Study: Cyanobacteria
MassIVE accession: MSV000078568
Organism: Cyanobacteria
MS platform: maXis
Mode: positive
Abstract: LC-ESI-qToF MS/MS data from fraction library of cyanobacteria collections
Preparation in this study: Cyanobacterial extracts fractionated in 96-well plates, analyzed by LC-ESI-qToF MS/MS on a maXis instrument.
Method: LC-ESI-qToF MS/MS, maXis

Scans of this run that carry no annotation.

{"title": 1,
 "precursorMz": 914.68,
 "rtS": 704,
 "peakList": [[226.95, 1000], [914.67, 820], [857.61, 656], [305.10, 574], [351.11, 530], [911.67, 437], [391.28, 432], [634.90, 421], [914.59, 388], [418.19, 344], [494.57, 339], [311.11, 328], [858.62, 301], [315.08, 295], [374.89, 290], [763.02, 284], [912.67, 284], [378.90, 273], [805.51, 273], [859.59, 268], [146.11, 257], [373.19, 257], [584.63, 257], [610.52, 251], [243.94, 246], [352.11, 246], [360.19, 240], [482.24, 240]]}

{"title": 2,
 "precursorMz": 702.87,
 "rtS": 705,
 "peakList": [[430.91, 1000], [226.95, 704], [362.93, 327], [498.90, 267], [566.89, 190], [158.97, 123], [228.95, 77], [294.94, 74], [431.91, 72], [700.48, 63], [702.58, 60], [494.56, 58], [634.87, 58], [242.93, 52], [430.82, 50], [702.85, 50], [635.45, 48], [699.18, 45], [215.07, 43], [232.04, 43], [636.47, 42], [229.28, 41], [567.88, 40], [703.04, 39], [344.20, 38], [363.93, 38], [499.92, 37], [703.00, 37]]}

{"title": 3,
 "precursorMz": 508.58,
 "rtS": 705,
 "peakList": [[508.58, 1000], [506.57, 149], [505.53, 90], [336.80, 68], [508.20, 64], [439.15, 62], [373.21, 59], [476.29, 59], [158.96, 58], [284.30, 58], [372.83, 57], [505.47, 55], [326.33, 54], [466.50, 54], [195.17, 52], [257.26, 52], [354.92, 52], [226.95, 50], [242.28, 50], [270.32, 50], [489.81, 50], [352.90, 48], [285.29, 39]]}

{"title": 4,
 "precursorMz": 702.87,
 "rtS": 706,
 "peakList": [[430.91, 1000], [226.95, 573], [362.93, 407], [566.89, 291], [158.96, 246], [498.90, 243], [431.92, 151], [634.88, 66], [500.91, 65], [699.67, 59], [699.75, 56], [702.53, 54], [700.00, 52], [701.27, 50], [702.61, 50], [494.56, 48], [242.92, 46], [548.34, 45], [697.60, 44], [566.96, 44], [663.47, 44], [90.98, 42], [432.93, 40], [499.90, 40], [607.44, 39], [48.71, 36], [505.88, 35], [567.90, 35]]}

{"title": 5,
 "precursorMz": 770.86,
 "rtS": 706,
 "peakList": [[226.95, 1000], [158.96, 442], [566.89, 407], [362.92, 318], [430.91, 303], [498.90, 255], [770.83, 117], [634.89, 99], [216.93, 97], [294.95, 97], [728.60, 91], [729.80, 91], [243.94, 82], [471.36, 80], [701.89, 80], [701.39, 78], [159.97, 76], [242.93, 76], [273.57, 76], [495.58, 73], [499.90, 69], [730.64, 69], [437.18, 67], [456.84, 65], [536.72, 65], [702.87, 59], [768.72, 56], [431.93, 46]]}

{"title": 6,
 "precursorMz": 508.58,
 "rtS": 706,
 "peakList": [[508.58, 1000], [174.94, 62], [284.33, 62], [506.61, 59], [506.57, 58], [374.95, 55], [474.93, 55], [256.30, 53], [88.66, 52], [284.29, 52], [226.96, 51], [469.33, 51], [287.80, 48], [393.45, 48], [413.33, 48], [471.10, 48], [506.53, 47], [158.96, 46], [267.28, 46], [232.88, 44], [270.31, 44], [281.30, 44], [282.28, 44], [422.35, 44], [505.32, 44], [310.31, 43], [268.30, 36], [505.52, 30]]}

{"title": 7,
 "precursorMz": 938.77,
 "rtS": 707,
 "peakList": [[226.95, 1000], [294.94, 196], [158.97, 167], [770.85, 148], [362.93, 144], [227.95, 140], [333.45, 119], [566.89, 115], [146.12, 106], [938.63, 104], [938.73, 100], [763.68, 98], [298.98, 96], [634.87, 94], [373.11, 88], [397.93, 88], [448.91, 85], [874.81, 81], [702.87, 79], [838.83, 79], [694.28, 77], [901.59, 77], [290.88, 75], [125.48, 73], [515.91, 73], [744.73, 73], [243.93, 71], [736.49, 69]]}

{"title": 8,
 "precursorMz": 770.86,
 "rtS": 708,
 "peakList": [[498.90, 1000], [430.92, 910], [226.95, 783], [566.89, 510], [634.87, 475], [362.93, 342], [702.87, 283], [158.96, 261], [499.90, 175], [567.89, 145], [431.92, 122], [228.95, 118], [556.87, 103], [294.94, 98], [720.13, 87], [107.96, 81], [767.82, 77], [494.58, 74], [314.21, 69], [651.59, 68], [133.98, 66], [636.47, 65], [655.76, 63], [686.74, 63], [703.49, 63], [706.47, 63], [766.81, 63], [378.05, 62]]}

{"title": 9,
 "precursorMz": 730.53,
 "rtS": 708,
 "peakList": [[730.52, 1000], [430.91, 550], [226.95, 506], [673.45, 389], [362.92, 345], [686.44, 319], [562.34, 284], [561.34, 243], [207.10, 231], [618.39, 219], [498.90, 216], [215.07, 205], [687.45, 205], [158.96, 199], [261.17, 175], [462.86, 164], [592.86, 161], [449.21, 158], [727.77, 158], [261.11, 149], [621.35, 149], [357.15, 143], [255.88, 135], [420.79, 135], [599.54, 135], [677.49, 135], [682.42, 135], [189.09, 132]]}

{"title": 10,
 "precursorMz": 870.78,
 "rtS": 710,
 "peakList": [[226.95, 1000], [634.88, 308], [158.96, 248], [498.90, 204], [430.91, 197], [566.89, 186], [362.93, 151], [363.93, 151], [867.59, 142], [495.58, 133], [703.27, 131], [603.55, 115], [807.59, 115], [293.22, 111], [227.00, 109], [294.94, 109], [539.03, 109], [827.50, 104], [702.86, 102], [500.92, 98], [556.82, 95], [753.63, 95], [870.86, 95], [243.94, 93], [199.00, 91], [494.56, 91], [648.86, 91], [480.56, 89]]}

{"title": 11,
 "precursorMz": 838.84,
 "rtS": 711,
 "peakList": [[226.95, 1000], [702.87, 352], [362.92, 325], [430.91, 203], [566.89, 161], [838.57, 124], [634.93, 119], [498.91, 108], [634.88, 108], [770.84, 107], [836.89, 103], [480.56, 91], [549.51, 91], [430.98, 89], [835.81, 86], [181.84, 84], [567.89, 82], [159.97, 81], [294.94, 79], [523.58, 72], [363.95, 70], [749.60, 70], [838.83, 70], [108.53, 69], [431.97, 69], [471.85, 67], [228.96, 65], [158.96, 64]]}

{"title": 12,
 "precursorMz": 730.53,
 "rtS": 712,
 "peakList": [[685.42, 1000], [730.52, 750], [226.95, 674], [297.10, 634], [279.08, 628], [430.92, 582], [205.09, 541], [362.92, 512], [686.43, 488], [233.09, 471], [494.57, 465], [251.09, 459], [728.52, 448], [566.89, 413], [505.29, 401], [690.50, 372], [561.36, 326], [201.11, 308], [619.11, 302], [621.35, 302], [158.97, 297], [504.23, 297], [616.37, 297], [498.93, 267], [173.06, 256], [284.85, 256], [271.14, 250], [321.87, 250]]}

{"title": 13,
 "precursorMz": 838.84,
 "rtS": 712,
 "peakList": [[226.95, 1000], [158.96, 494], [430.92, 310], [702.87, 247], [294.94, 187], [566.89, 182], [362.93, 151], [498.91, 126], [634.87, 100], [838.59, 81], [838.83, 81], [641.16, 77], [227.95, 75], [675.43, 75], [771.85, 75], [90.98, 74], [770.85, 74], [567.91, 72], [585.45, 72], [176.98, 70], [326.20, 70], [819.67, 70], [556.79, 68], [632.72, 68], [350.02, 67], [465.78, 67], [528.90, 65], [396.31, 63]]}

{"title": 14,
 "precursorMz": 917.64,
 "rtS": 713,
 "peakList": [[917.63, 1000], [226.95, 395], [914.67, 226], [857.62, 215], [858.61, 173], [362.93, 166], [351.11, 161], [915.66, 152], [445.25, 146], [914.60, 143], [287.10, 108], [259.09, 107], [858.70, 101], [915.61, 101], [409.18, 96], [430.92, 96], [801.58, 94], [857.76, 94], [874.18, 87], [859.71, 85], [201.08, 83], [102.37, 81], [200.96, 79], [456.85, 79], [447.90, 78], [515.28, 78], [261.11, 76], [269.08, 76]]}

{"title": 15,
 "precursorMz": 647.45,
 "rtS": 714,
 "peakList": [[647.45, 1000], [535.32, 184], [645.51, 96], [423.20, 83], [211.06, 78], [226.95, 63], [158.97, 47], [424.20, 47], [591.39, 44], [447.89, 43], [193.05, 42], [406.20, 37], [294.96, 34], [318.19, 33], [462.27, 31], [229.07, 30], [561.86, 29], [592.82, 29], [423.25, 28], [536.32, 28], [139.07, 27], [521.46, 27], [525.70, 27], [147.04, 27], [227.95, 27], [242.93, 27], [247.09, 27], [536.39, 27]]}

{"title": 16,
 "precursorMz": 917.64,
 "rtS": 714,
 "peakList": [[917.63, 1000], [857.61, 293], [858.61, 236], [158.96, 220], [226.95, 203], [351.10, 189], [915.68, 149], [914.66, 147], [391.27, 142], [287.09, 128], [352.10, 120], [362.93, 116], [914.60, 107], [407.16, 101], [273.08, 94], [745.48, 92], [773.53, 90], [333.10, 88], [447.90, 88], [498.90, 88], [640.34, 85], [805.49, 85], [494.62, 80], [566.88, 78], [656.10, 78], [799.56, 78], [322.14, 76], [360.18, 76]]}

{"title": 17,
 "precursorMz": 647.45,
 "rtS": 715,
 "peakList": [[647.45, 1000], [535.32, 192], [423.20, 75], [536.32, 70], [645.50, 50], [226.96, 31], [647.31, 29], [461.25, 29], [423.06, 25], [647.60, 25], [365.24, 25], [644.40, 25], [537.34, 24], [398.44, 23], [211.06, 23], [293.07, 23], [412.92, 23], [320.33, 21], [498.91, 21], [593.38, 21], [379.93, 19], [561.06, 19], [252.88, 19], [366.89, 19], [479.26, 19], [171.94, 18], [212.06, 18], [266.29, 18]]}

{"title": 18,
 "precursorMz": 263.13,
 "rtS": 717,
 "peakList": [[263.13, 1000], [261.13, 775], [263.16, 133], [128.96, 61], [77.58, 60], [192.79, 54], [263.07, 47], [179.87, 44], [263.20, 39], [242.87, 36]]}

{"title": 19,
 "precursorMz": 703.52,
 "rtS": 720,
 "peakList": [[703.51, 1000], [226.95, 584], [430.91, 491], [591.38, 286], [158.96, 216], [362.93, 205], [498.90, 143], [592.40, 129], [566.89, 120], [591.44, 98], [289.09, 83], [144.18, 66], [432.91, 60], [257.75, 54], [294.94, 54], [345.16, 49], [156.98, 48], [479.26, 48], [701.54, 48], [700.75, 47], [494.56, 46], [417.20, 45], [367.14, 43], [81.04, 42], [495.59, 42], [135.05, 40], [204.19, 40], [343.13, 40]]}

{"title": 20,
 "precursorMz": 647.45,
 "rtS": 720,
 "peakList": [[647.45, 1000], [226.95, 225], [535.33, 198], [589.44, 162], [645.51, 123], [158.97, 115], [213.08, 110], [645.49, 104], [492.55, 102], [537.33, 102], [133.06, 94], [430.93, 83], [508.60, 79], [477.30, 76], [393.90, 70], [423.20, 70], [185.07, 68], [488.27, 68], [584.56, 68], [156.98, 65], [178.06, 65], [643.91, 65], [387.09, 63], [426.22, 63], [539.35, 63], [585.47, 63], [151.08, 62], [179.15, 62]]}

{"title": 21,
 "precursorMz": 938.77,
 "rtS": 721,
 "peakList": [[226.95, 1000], [158.97, 256], [362.93, 254], [634.86, 222], [838.84, 175], [333.11, 141], [498.90, 138], [566.87, 127], [451.24, 125], [430.92, 118], [277.14, 111], [463.97, 109], [702.85, 107], [239.08, 102], [935.93, 102], [226.80, 100], [553.41, 98], [489.20, 95], [848.20, 95], [395.05, 93], [494.55, 93], [570.24, 88], [715.76, 86], [935.70, 86], [770.84, 84], [227.96, 82], [857.65, 82], [436.89, 79]]}

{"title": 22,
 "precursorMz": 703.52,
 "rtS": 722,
 "peakList": [[703.51, 1000], [430.92, 333], [591.39, 273], [226.95, 268], [158.96, 155], [362.93, 133], [498.90, 106], [592.40, 90], [566.89, 77], [431.92, 74], [479.26, 62], [634.88, 61], [432.91, 45], [426.31, 42], [480.27, 41], [294.94, 39], [640.55, 39], [701.57, 39], [302.83, 38], [701.49, 37], [469.92, 36], [635.88, 36], [568.89, 35], [163.15, 34], [216.93, 34], [662.99, 33], [95.10, 32], [285.94, 31]]}

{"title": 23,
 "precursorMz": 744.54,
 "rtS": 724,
 "peakList": [[744.54, 1000], [251.09, 809], [709.38, 509], [269.10, 479], [226.95, 406], [187.07, 372], [572.39, 313], [684.51, 308], [688.49, 274], [742.53, 267], [575.36, 247], [627.46, 247], [205.09, 242], [233.08, 237], [687.48, 230], [744.83, 218], [158.97, 213], [308.15, 191], [516.34, 169], [515.34, 166], [194.04, 161], [215.07, 156], [744.76, 149], [632.42, 144], [518.28, 142], [685.51, 142], [742.40, 142], [573.38, 139]]}

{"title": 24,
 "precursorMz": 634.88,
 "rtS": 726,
 "peakList": [[226.95, 1000], [362.93, 878], [430.91, 642], [158.97, 337], [498.90, 245], [300.30, 114], [467.53, 114], [499.91, 108], [566.89, 108], [294.94, 106], [218.95, 104], [632.52, 102], [301.21, 96], [431.92, 90], [422.30, 84], [432.91, 84], [106.50, 82], [493.39, 82], [631.11, 82], [634.86, 82], [452.52, 80], [437.20, 78], [282.31, 76], [568.90, 76], [360.95, 74], [363.93, 74], [496.92, 74], [568.56, 74]]}

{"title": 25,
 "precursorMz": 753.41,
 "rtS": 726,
 "peakList": [[709.38, 1000], [711.38, 986], [710.38, 825], [712.38, 535], [713.38, 191], [226.95, 122], [695.35, 105], [749.51, 44], [750.52, 42], [751.51, 39], [447.90, 38], [693.36, 37], [696.35, 37], [656.31, 36], [158.96, 32], [521.21, 31], [653.31, 30], [430.92, 29], [751.42, 29], [694.36, 26], [709.53, 26], [387.22, 25], [96.05, 23], [712.12, 23], [381.17, 23], [529.53, 23], [643.82, 22], [711.20, 22]]}

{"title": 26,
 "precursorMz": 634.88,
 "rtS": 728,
 "peakList": [[226.95, 1000], [430.92, 735], [362.93, 694], [158.96, 639], [431.91, 345], [498.90, 306], [294.94, 262], [634.88, 144], [634.72, 121], [282.32, 110], [227.95, 107], [226.92, 105], [311.30, 98], [632.43, 96], [432.93, 89], [147.12, 87], [476.36, 84], [536.41, 84], [634.53, 80], [634.67, 80], [631.44, 68], [482.53, 66], [566.88, 57]]}

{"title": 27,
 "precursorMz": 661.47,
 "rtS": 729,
 "peakList": [[661.47, 1000], [225.08, 259], [549.34, 221], [226.95, 170], [437.21, 170], [377.20, 131], [550.33, 110], [661.57, 100], [179.08, 88], [456.93, 84], [490.32, 81], [184.89, 72], [217.05, 72], [521.89, 72], [608.09, 72], [551.36, 70], [201.70, 68], [252.87, 68], [294.93, 68], [547.26, 68], [661.75, 68], [235.13, 67], [230.93, 65], [388.86, 65], [389.86, 65], [658.54, 65], [135.11, 63], [160.97, 63]]}

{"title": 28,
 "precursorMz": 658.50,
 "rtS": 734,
 "peakList": [[225.08, 1000], [658.50, 955], [489.32, 855], [549.34, 818], [601.44, 818], [437.21, 686], [656.49, 678], [207.07, 551], [179.07, 529], [377.19, 511], [550.34, 372], [161.06, 334], [546.38, 302], [197.08, 267], [184.89, 259], [490.32, 254], [547.39, 219], [151.08, 187], [189.06, 185], [420.21, 175], [491.32, 175], [226.95, 170], [435.26, 170], [602.44, 167], [438.23, 157], [388.25, 155], [545.36, 155], [177.09, 147]]}

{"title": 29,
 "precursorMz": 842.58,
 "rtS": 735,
 "peakList": [[842.57, 1000], [226.95, 537], [346.17, 261], [566.89, 253], [782.55, 219], [783.56, 188], [430.91, 179], [670.43, 163], [158.97, 125], [703.87, 124], [634.88, 121], [300.16, 118], [347.17, 101], [567.89, 101], [704.89, 94], [842.71, 94], [722.54, 92], [498.89, 91], [839.78, 89], [294.94, 87], [300.20, 87], [364.18, 84], [730.45, 84], [318.17, 83], [702.85, 81], [100.90, 77], [282.15, 75], [788.54, 74]]}

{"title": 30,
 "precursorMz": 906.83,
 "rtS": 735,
 "peakList": [[226.95, 1000], [362.92, 583], [430.92, 424], [770.85, 328], [842.57, 190], [702.87, 179], [903.57, 172], [158.96, 167], [495.56, 167], [634.87, 167], [904.56, 161], [566.92, 158], [243.12, 140], [575.27, 119], [294.94, 117], [566.88, 108], [700.85, 108], [132.99, 106], [497.10, 103], [569.22, 103], [437.87, 101], [478.32, 101], [387.23, 99], [843.57, 99], [771.90, 96], [300.17, 94], [538.24, 94], [572.84, 89]]}

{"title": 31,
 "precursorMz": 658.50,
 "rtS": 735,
 "peakList": [[225.08, 1000], [601.44, 611], [489.32, 559], [658.50, 523], [207.07, 419], [549.34, 356], [377.19, 296], [656.49, 239], [437.21, 187], [602.45, 182], [161.06, 180], [490.33, 176], [179.07, 158], [544.37, 130], [546.38, 125], [133.06, 115], [355.21, 97], [243.08, 92], [438.22, 90], [226.08, 77], [244.09, 77], [165.06, 75], [189.05, 75], [434.25, 73], [322.12, 68], [550.34, 67], [656.61, 66], [547.37, 63]]}

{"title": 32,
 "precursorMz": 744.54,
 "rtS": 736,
 "peakList": [[709.38, 1000], [251.09, 981], [226.95, 559], [744.54, 468], [205.08, 437], [463.23, 274], [744.84, 274], [554.40, 243], [744.60, 243], [494.58, 228], [684.51, 228], [687.48, 228], [742.79, 209], [189.13, 194], [206.11, 186], [305.18, 186], [403.22, 186], [242.93, 182], [312.15, 179], [158.96, 175], [200.95, 175], [269.10, 175], [245.17, 171], [710.40, 171], [388.86, 167], [430.91, 163], [437.18, 163], [662.44, 163]]}

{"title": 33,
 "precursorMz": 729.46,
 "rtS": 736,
 "peakList": [[685.44, 1000], [686.44, 677], [687.44, 161], [661.46, 103], [226.95, 52], [225.08, 46], [362.92, 31], [727.45, 29], [662.47, 28], [430.92, 26], [729.58, 26], [688.44, 25], [703.45, 24], [158.96, 23], [549.34, 22], [687.53, 21]]}

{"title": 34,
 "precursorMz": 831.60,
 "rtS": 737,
 "peakList": [[831.59, 1000], [719.47, 237], [226.95, 226], [720.47, 103], [158.97, 86], [263.13, 69], [828.53, 68], [175.12, 67], [419.10, 66], [153.06, 64], [178.07, 62], [608.36, 61], [775.53, 58], [310.91, 57], [566.88, 55], [670.78, 54], [260.10, 53], [494.57, 53], [145.10, 52], [241.59, 52], [279.99, 52], [498.90, 52], [499.91, 52], [450.11, 50], [233.17, 48], [534.84, 48], [156.99, 47], [227.12, 47]]}

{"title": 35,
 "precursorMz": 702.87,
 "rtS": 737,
 "peakList": [[226.95, 1000], [430.91, 686], [362.92, 537], [158.96, 470], [566.89, 250], [498.90, 242], [495.25, 144], [294.93, 133], [663.46, 109], [500.91, 106], [495.58, 102], [128.00, 92], [146.12, 90], [229.04, 88], [479.26, 86], [156.99, 83], [361.16, 81], [419.30, 81], [494.59, 81], [496.90, 81], [700.73, 81], [345.17, 77], [401.22, 75], [278.14, 74], [311.92, 74], [594.39, 72], [499.91, 70], [147.12, 68]]}

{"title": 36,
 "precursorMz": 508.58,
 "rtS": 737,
 "peakList": [[508.55, 1000], [506.57, 194], [226.95, 138], [256.26, 117], [284.33, 94], [327.36, 94], [378.89, 90], [472.77, 86], [254.28, 84], [379.93, 81], [492.54, 77], [505.31, 77], [344.25, 75], [442.25, 75], [116.11, 73], [353.91, 73], [306.90, 72], [489.81, 72], [508.33, 70], [130.12, 66], [132.99, 64], [200.95, 64], [242.28, 64], [506.46, 64], [284.29, 55], [508.66, 55]]}

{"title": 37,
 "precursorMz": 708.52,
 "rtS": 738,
 "peakList": [[495.27, 1000], [663.45, 644], [708.51, 501], [664.46, 342], [551.33, 327], [552.33, 294], [496.27, 284], [439.20, 209], [608.39, 133], [665.45, 121], [440.21, 120], [226.95, 115], [553.35, 114], [384.13, 106], [705.46, 99], [705.43, 81], [497.28, 80], [429.73, 69], [607.39, 69], [386.45, 68], [363.17, 64], [706.46, 63], [555.91, 59], [430.91, 56], [705.51, 56], [365.93, 53], [557.77, 53], [404.16, 52]]}

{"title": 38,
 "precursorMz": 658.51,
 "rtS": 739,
 "peakList": [[658.50, 1000], [495.26, 381], [225.07, 279], [546.37, 197], [549.34, 153], [601.44, 152], [607.39, 140], [208.07, 134], [489.32, 134], [179.06, 132], [207.06, 127], [226.08, 117], [226.95, 114], [133.06, 112], [151.08, 109], [189.05, 109], [438.93, 88], [551.33, 82], [656.48, 82], [287.10, 80], [377.20, 79], [439.21, 77], [626.86, 77], [243.93, 73], [656.61, 70], [161.06, 67], [434.25, 67], [467.33, 65]]}

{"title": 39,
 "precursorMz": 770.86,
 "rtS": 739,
 "peakList": [[226.95, 1000], [498.90, 335], [430.91, 297], [566.89, 284], [362.92, 280], [108.08, 213], [227.95, 211], [634.87, 194], [158.96, 162], [702.86, 139], [360.97, 109], [90.98, 97], [249.15, 97], [549.11, 97], [604.08, 95], [401.23, 93], [701.39, 86], [639.17, 84], [770.87, 82], [109.09, 80], [438.79, 80], [499.91, 80], [602.20, 80], [406.22, 78], [112.12, 74], [113.07, 74], [252.87, 74], [431.91, 74]]}

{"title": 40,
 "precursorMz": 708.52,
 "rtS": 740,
 "peakList": [[495.27, 1000], [708.51, 1000], [663.45, 952], [551.33, 597], [496.27, 304], [664.46, 302], [552.33, 234], [607.39, 209], [439.20, 190], [440.21, 138], [608.39, 115], [497.27, 99], [440.16, 87], [553.34, 87], [639.92, 87], [525.24, 72], [609.40, 70], [706.98, 63], [328.09, 60], [364.22, 59], [664.55, 56], [403.37, 55], [524.18, 54], [216.93, 52], [264.27, 52], [439.28, 52], [554.35, 52], [666.47, 52]]}

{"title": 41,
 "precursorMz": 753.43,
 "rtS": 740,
 "peakList": [[685.44, 1000], [686.44, 378], [709.38, 247], [711.38, 211], [710.38, 131], [687.44, 124], [712.38, 101], [320.15, 84], [753.42, 83], [693.35, 64], [302.14, 41], [696.50, 38], [584.39, 38], [585.39, 38], [362.93, 37], [158.96, 35], [749.52, 35], [256.13, 34], [694.36, 33], [695.34, 30], [704.43, 28], [226.95, 28], [192.08, 27], [425.30, 26], [192.15, 26], [243.94, 26], [317.17, 26], [644.42, 26]]}

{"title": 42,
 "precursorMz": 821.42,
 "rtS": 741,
 "peakList": [[685.44, 1000], [686.44, 420], [226.95, 196], [687.44, 159], [161.11, 117], [135.09, 75], [430.90, 68], [497.54, 66], [819.59, 64], [165.10, 57], [488.34, 55], [438.29, 52], [621.48, 52], [686.52, 51], [389.22, 50], [821.59, 50], [163.12, 48], [489.85, 48], [688.45, 48], [756.54, 46], [757.52, 45], [345.23, 43], [160.11, 42], [190.90, 42], [477.34, 42], [346.79, 41], [502.89, 41], [159.96, 39]]}

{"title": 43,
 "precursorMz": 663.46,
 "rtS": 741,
 "peakList": [[663.45, 1000], [661.47, 664], [495.27, 360], [607.39, 287], [362.93, 226], [608.39, 174], [440.20, 171], [439.20, 169], [496.27, 166], [383.14, 116], [551.33, 113], [226.95, 93], [225.08, 82], [661.55, 66], [659.50, 64], [158.97, 59], [609.39, 58], [553.33, 49], [388.85, 48], [430.91, 46], [207.06, 43], [377.20, 39], [552.32, 38], [251.04, 38], [497.27, 38], [510.55, 36], [550.33, 30], [661.66, 29]]}

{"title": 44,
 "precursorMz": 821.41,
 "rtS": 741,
 "peakList": [[685.44, 1000], [686.44, 482], [756.54, 168], [687.44, 126], [161.11, 95], [226.95, 92], [430.91, 87], [686.50, 87], [498.90, 86], [162.12, 81], [685.37, 72], [821.57, 69], [821.40, 62], [243.95, 61], [685.12, 61], [686.24, 60], [121.08, 57], [160.11, 57], [163.13, 57], [156.14, 56], [362.93, 56], [441.30, 56], [645.69, 56], [145.09, 55], [320.15, 55], [135.09, 52], [160.07, 52], [495.28, 52]]}

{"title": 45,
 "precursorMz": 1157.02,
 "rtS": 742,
 "peakList": [[494.57, 1000], [495.57, 457], [226.95, 137], [1157.01, 115], [498.90, 98], [362.93, 58], [496.57, 58], [566.89, 45], [294.94, 42], [430.92, 41], [1069.02, 41], [531.72, 38], [686.44, 38], [826.79, 36], [494.39, 35], [1094.75, 34], [341.21, 33], [492.53, 32], [500.45, 32], [825.93, 32], [499.92, 31], [972.75, 30], [1090.76, 30], [156.10, 29], [493.38, 29], [259.09, 28], [259.25, 28], [347.43, 28]]}

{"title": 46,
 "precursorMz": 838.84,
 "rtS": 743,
 "peakList": [[226.95, 1000], [566.89, 875], [430.91, 598], [702.87, 447], [634.88, 412], [362.93, 359], [158.96, 259], [635.88, 201], [770.85, 196], [173.11, 163], [567.89, 148], [686.44, 148], [177.14, 143], [703.86, 140], [175.12, 132], [227.95, 130], [498.90, 122], [179.12, 115], [416.27, 97], [685.43, 97], [772.87, 97], [294.94, 89], [172.32, 86], [405.18, 81], [794.55, 77], [110.10, 76], [346.22, 76], [838.83, 76]]}

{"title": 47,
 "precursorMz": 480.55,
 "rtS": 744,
 "peakList": [[480.51, 1000], [480.55, 788], [228.23, 196], [257.27, 109], [313.10, 100], [256.27, 90], [369.04, 89], [135.12, 87], [144.14, 85], [226.95, 81], [229.23, 70], [184.89, 66], [240.26, 66], [254.29, 65], [256.30, 65], [465.44, 65]]}

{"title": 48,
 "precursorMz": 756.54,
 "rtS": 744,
 "peakList": [[756.54, 1000], [685.44, 266], [696.51, 194], [686.44, 193], [302.14, 181], [226.95, 171], [711.38, 130], [320.15, 115], [158.97, 110], [532.28, 104], [501.32, 97], [644.42, 96], [697.52, 94], [274.15, 85], [472.27, 83], [229.12, 81], [502.33, 75], [712.39, 75], [687.43, 74], [292.15, 71], [216.11, 70], [362.96, 69], [584.39, 65], [161.06, 64], [146.12, 60], [699.54, 60], [713.41, 60], [645.50, 56]]}

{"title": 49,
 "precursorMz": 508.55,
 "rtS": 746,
 "peakList": [[508.55, 1000], [256.26, 145], [284.30, 60], [506.58, 31], [226.95, 27], [158.96, 25], [257.27, 25], [364.01, 22], [285.30, 22], [471.26, 21], [492.56, 21], [161.44, 20], [286.31, 19], [506.83, 19], [226.98, 19], [270.32, 18], [252.26, 18], [505.82, 18], [340.34, 17], [184.89, 16], [284.33, 16], [508.70, 16], [485.74, 16], [508.32, 16], [158.15, 15], [258.27, 15], [351.32, 15], [441.03, 15]]}

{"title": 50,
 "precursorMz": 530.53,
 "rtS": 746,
 "peakList": [[530.53, 1000], [226.95, 164], [528.55, 78], [158.96, 68], [496.33, 61], [362.92, 51], [81.52, 46], [156.99, 43], [498.91, 42], [294.94, 41], [528.44, 41], [434.23, 40], [420.88, 38], [527.33, 38], [123.94, 37], [243.94, 37], [486.97, 37], [256.96, 36], [320.87, 36], [439.34, 35], [459.13, 35], [486.83, 35], [498.00, 35], [528.80, 35], [278.27, 34], [528.83, 34], [430.91, 28], [530.37, 23]]}

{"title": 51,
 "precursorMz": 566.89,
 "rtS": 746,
 "peakList": [[226.95, 1000], [430.91, 668], [158.96, 611], [362.93, 607], [294.94, 262], [431.92, 166], [564.60, 125], [363.93, 112], [324.36, 110], [498.91, 104], [566.63, 104], [254.28, 100], [284.31, 91], [354.80, 91], [502.54, 91], [189.02, 87], [259.09, 79], [504.51, 79], [567.29, 79], [564.98, 77], [432.92, 75], [282.31, 71], [356.79, 71], [522.57, 71], [176.67, 69], [241.28, 69], [564.86, 69], [176.99, 67]]}
